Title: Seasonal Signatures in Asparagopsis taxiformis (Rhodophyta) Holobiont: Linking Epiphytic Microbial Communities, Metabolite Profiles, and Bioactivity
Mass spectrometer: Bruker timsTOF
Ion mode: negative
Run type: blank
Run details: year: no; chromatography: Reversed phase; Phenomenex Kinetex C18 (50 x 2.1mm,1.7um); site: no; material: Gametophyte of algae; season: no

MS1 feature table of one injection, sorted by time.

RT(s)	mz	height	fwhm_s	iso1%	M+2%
307	395.2439	3.0e3	5	-	-
307	352.8633	2.9e3	65	-	-
309	309.1742	4.7e3	6	-	-
310	305.2159	2.0e4	9	20	-
313	269.2124	2.1e3	15	-	-
313	118.9518	1.9e3	65	-	-
314	325.1847	2.4e4	7	23	-
316	293.1781	1.0e4	8	20	-
316	392.8560	1.9e3	53	-	-
317	274.1815	1.7e4	7	20	-
317	246.8983	3.3e3	64	-	-
318	319.2313	6.3e3	8	-	-
319	311.1174	1.8e3	20	-	-
320	359.2626	2.1e3	36	-	-
320	341.2517	1.5e3	31	-	-
321	339.2002	2.4e4	7	22	-
321	653.3015	7.1e3	5	-	-
321	235.1345	2.8e3	6	-	-
321	286.8910	2.2e3	69	-	-
321	379.1925	1.6e3	5	-	-
322	199.1705	1.2e4	7	-	-
322	357.2470	1.7e3	53	-	-
324	337.2058	4.6e3	5	-	-
325	339.2363	1.7e3	57	-	-
326	473.2826	2.4e4	6	32	-
326	180.9264	1.7e3	47	-	-
331	321.2109	5.0e3	6	-	-
332	267.2329	2.5e3	14	-	-
332	156.9550	1.5e3	29	-	-
333	225.1862	1.1e4	6	-	-
334	405.1568	2.2e3	35	-	-
337	213.1862	8.7e3	8	-	-
337	263.1654	5.2e3	6	-	-
337	535.2118	2.2e3	47	-	-
339	366.1655	6.5e3	33	-	-
339	511.2512	1.7e3	44	-	-
340	134.9732	2.5e3	71	-	-
341	233.1549	4.6e3	5	-	-
341	297.2439	3.9e3	22	-	-
341	367.1631	3.3e3	38	-	-
